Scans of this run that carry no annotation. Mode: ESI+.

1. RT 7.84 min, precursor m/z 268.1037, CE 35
207.897   0.03
193.022   0.05
152.057   1.00
136.062   0.09
117.055   0.04
69.070   0.04

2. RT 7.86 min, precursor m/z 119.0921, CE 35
119.090   1.00
60.077   0.05
59.074   0.03
59.069   0.03
59.063   0.01
58.066   0.02

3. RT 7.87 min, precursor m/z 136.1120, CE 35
136.112   1.00
121.089   0.01

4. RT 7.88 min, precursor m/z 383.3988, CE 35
370.905   0.21
351.680   0.26
347.847   0.21
344.267   0.22
330.241   0.28
318.082   0.21
316.716   0.21
219.948   0.62
193.134   1.00
128.954   0.33

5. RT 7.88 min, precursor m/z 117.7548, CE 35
59.074   1.00
58.066   0.80

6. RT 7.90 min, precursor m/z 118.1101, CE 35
59.074   1.00
58.066   0.69

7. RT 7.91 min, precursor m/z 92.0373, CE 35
92.037   0.07
75.935   0.06
66.022   0.07
65.027   0.24
52.019   1.00

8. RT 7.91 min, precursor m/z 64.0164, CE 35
64.019   1.00
61.111   0.68
51.375   0.62

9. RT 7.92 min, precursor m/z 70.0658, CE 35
70.066   1.00
68.050   0.03
53.039   0.11

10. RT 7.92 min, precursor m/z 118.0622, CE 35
59.074   1.00
58.066   0.63

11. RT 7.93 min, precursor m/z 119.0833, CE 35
60.077   1.00
60.071   0.17
59.074   0.63
59.069   0.72
58.066   0.48

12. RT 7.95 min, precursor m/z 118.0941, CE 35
59.074   1.00
58.066   0.67

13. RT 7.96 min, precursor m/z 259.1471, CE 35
235.992   1.00
226.903   0.50
217.159   0.40
212.977   0.58
147.942   0.46
145.101   0.40
104.094   0.32
86.898   0.38
64.070   0.36
57.071   0.33

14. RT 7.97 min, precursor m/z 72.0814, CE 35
72.081   1.00
57.058   0.04
56.050   0.01
55.055   0.12

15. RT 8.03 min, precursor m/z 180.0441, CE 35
163.098   0.14
152.023   0.05
140.068   0.08
139.018   0.10
134.012   0.31
116.002   0.47
97.992   0.18
89.060   0.05
56.966   1.00

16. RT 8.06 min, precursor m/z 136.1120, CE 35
136.112   1.00
121.089   0.02

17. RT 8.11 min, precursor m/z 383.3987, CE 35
365.207   0.26
313.176   0.31
238.125   0.26
227.881   0.24
222.034   0.58
193.133   1.00
146.078   0.23
128.954   0.28
94.880   0.25
72.090   0.22

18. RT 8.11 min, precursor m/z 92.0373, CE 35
92.037   0.13
89.992   0.10
82.911   0.12
65.027   0.18
52.019   1.00

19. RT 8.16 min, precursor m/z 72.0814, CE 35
72.081   1.00
57.058   0.04
55.055   0.12

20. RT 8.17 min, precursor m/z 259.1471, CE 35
249.201   0.23
235.992   0.76
217.159   0.39
214.268   0.22
213.163   0.25
212.975   1.00
211.119   0.22
176.958   0.25
161.097   0.22
99.918   0.25

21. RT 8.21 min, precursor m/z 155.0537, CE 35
155.054   1.00
99.056   0.08
95.022   0.07
81.070   0.04
80.021   0.04
69.968   0.04
67.055   0.08
60.077   0.05
58.908   0.05

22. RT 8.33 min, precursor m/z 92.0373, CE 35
92.037   0.24
66.022   0.08
65.027   0.26
63.963   0.09
52.019   1.00

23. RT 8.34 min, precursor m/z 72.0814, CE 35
72.081   1.00
57.058   0.03
55.055   0.10

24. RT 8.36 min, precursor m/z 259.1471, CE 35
235.993   0.44
231.173   0.43
230.903   1.00
217.158   0.64
213.163   0.46
212.976   0.64
212.892   0.75
194.882   0.42
179.066   0.40
161.132   0.47

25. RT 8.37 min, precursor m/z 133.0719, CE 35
125.047   1.00
93.058   0.28
87.027   0.62
72.081   0.55
67.044   0.17
61.011   0.19

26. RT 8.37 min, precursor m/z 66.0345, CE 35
66.035   1.00
63.838   0.03
61.700   0.03
57.193   0.03
56.813   0.03
51.910   0.03
51.779   0.03

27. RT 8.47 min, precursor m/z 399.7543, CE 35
371.943   0.16
354.003   0.59
297.941   0.20
296.294   1.00
277.005   0.16
193.133   0.40
147.065   0.16
145.105   0.14
87.878   0.17

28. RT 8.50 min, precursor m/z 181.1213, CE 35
181.122   0.15
176.025   0.19
163.098   1.00
158.015   0.11
153.009   0.38
136.064   0.09
134.999   0.28
134.112   0.09
89.055   0.29

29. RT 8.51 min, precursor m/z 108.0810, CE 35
108.081   1.00
98.779   0.01
87.243   0.01
86.354   0.01
80.787   0.01
72.770   0.01
72.255   0.01
67.878   0.01
56.286   0.01
52.048   0.01

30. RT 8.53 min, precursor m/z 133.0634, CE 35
125.047   1.00
93.058   0.38
87.027   0.47
76.932   0.30
74.874   0.29
72.081   0.32
69.002   0.32
64.918   0.28
62.088   0.28

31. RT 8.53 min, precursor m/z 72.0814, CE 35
72.081   1.00
57.058   0.03
55.055   0.09

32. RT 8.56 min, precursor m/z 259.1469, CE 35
254.027   0.64
236.017   0.63
230.903   0.77
217.159   1.00
213.001   0.91
212.892   0.74
203.106   0.45
194.990   0.96
175.112   0.49
156.975   0.61

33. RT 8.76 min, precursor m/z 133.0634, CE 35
123.305   0.43
120.383   0.48
99.826   0.53
90.305   0.43
88.022   0.44
72.081   1.00
69.343   0.55
67.324   0.44
61.275   0.44
57.130   0.46

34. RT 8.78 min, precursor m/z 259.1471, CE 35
254.028   0.90
236.017   1.00
230.902   0.82
217.849   0.80
217.159   0.67
213.001   0.84
212.892   0.66
194.990   0.75
179.991   0.65
174.986   0.50

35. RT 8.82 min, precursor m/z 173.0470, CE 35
156.102   0.33
146.037   0.26
145.873   0.27
133.894   0.29
127.114   0.42
125.107   0.64
116.070   0.39
94.991   0.28
72.064   0.32
70.066   1.00

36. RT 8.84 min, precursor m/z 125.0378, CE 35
125.038   0.14
120.033   0.72
118.035   0.07
102.022   1.00
100.025   0.10
97.076   0.03
84.012   0.06

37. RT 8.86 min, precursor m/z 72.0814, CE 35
72.081   1.00
57.058   0.04
56.050   0.01
55.055   0.14

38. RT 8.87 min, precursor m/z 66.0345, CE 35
66.035   1.00
63.810   0.02
63.517   0.02
56.765   0.02

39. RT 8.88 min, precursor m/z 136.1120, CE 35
136.112   1.00
121.089   0.02

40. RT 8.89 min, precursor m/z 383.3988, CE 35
313.175   0.33
251.997   0.27
226.937   0.44
193.133   1.00
89.096   0.27
63.906   0.25
55.909   0.23

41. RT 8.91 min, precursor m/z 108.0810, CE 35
108.081   1.00
78.909   0.01
78.882   0.01
78.001   0.01

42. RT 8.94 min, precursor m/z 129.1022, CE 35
129.102   1.00
112.100   0.52

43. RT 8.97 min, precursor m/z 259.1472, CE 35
254.028   0.66
236.017   0.42
235.992   0.43
230.902   1.00
220.917   0.48
217.159   0.35
213.001   0.44
212.976   0.32
212.892   0.63
194.990   0.54

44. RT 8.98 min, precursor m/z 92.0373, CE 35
92.037   0.16
89.948   0.06
65.027   0.20
52.019   1.00

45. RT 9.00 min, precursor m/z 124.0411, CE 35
124.041   0.14
119.036   0.69
118.035   0.14
101.025   1.00
100.025   0.20
83.015   0.08

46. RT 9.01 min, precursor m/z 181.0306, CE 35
181.031   0.07
176.025   0.50
163.098   0.15
158.015   0.35
153.009   1.00
134.999   0.74
122.092   0.09
116.989   0.04
89.055   0.06
56.965   0.03

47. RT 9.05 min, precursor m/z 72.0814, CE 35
72.081   1.00
57.058   0.05
55.055   0.13

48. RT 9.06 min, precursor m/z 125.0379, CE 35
125.038   0.16
120.033   0.80
118.035   0.08
102.022   1.00
100.025   0.11
84.012   0.08

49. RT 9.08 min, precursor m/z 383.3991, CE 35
230.909   0.33
198.026   0.39
193.134   1.00
50.967   0.37

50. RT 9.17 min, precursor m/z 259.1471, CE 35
254.027   0.82
236.016   0.80
235.992   0.35
231.174   0.48
230.902   0.62
217.158   0.58
213.001   0.78
212.892   1.00
194.990   0.45
179.990   0.36

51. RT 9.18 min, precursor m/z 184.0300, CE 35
184.030   0.06
161.041   0.07
161.014   0.29
156.008   0.06
143.004   0.19
137.998   1.00
125.071   0.05
119.988   0.48
117.051   0.05
60.951   0.07

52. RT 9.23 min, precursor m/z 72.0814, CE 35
72.081   1.00
57.058   0.05
55.055   0.14

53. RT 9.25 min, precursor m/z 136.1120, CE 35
136.112   1.00
121.089   0.02

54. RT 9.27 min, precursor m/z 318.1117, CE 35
318.112   0.29
313.106   1.00
295.096   0.97
290.090   0.92
288.075   0.22
272.080   0.22
270.064   0.20
254.033   0.33
248.043   0.60
230.033   0.24

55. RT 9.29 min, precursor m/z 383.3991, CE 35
355.818   0.40
308.703   0.47
244.183   0.39
202.780   0.45
193.134   1.00
68.035   0.41

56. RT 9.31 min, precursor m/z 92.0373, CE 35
92.037   0.10
65.027   0.15
57.928   0.07
52.019   1.00

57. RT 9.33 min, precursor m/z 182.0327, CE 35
182.033   0.04
159.017   0.26
154.010   0.04
141.006   0.15
136.001   1.00
117.991   0.59
99.980   0.04
99.971   0.04
58.954   0.08

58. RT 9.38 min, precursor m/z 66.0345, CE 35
66.035   1.00
64.413   0.02
62.846   0.03
58.883   0.02

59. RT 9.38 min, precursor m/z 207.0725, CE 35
166.046   0.20
161.041   0.17
145.050   0.29
145.043   0.12
143.030   1.00
120.014   0.14
100.025   0.29
96.064   0.14
72.016   0.12

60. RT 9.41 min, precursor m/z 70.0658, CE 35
70.066   1.00
68.050   0.02
53.039   0.01

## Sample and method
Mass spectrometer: Q Exactive
This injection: run type: pooled QC; method: HILIC positive mode DDA; material: Marine particulate matter; chromatography: HILIC; SeQuant ZIC- pHILIC (150 x 2.1mm,5um)
Project: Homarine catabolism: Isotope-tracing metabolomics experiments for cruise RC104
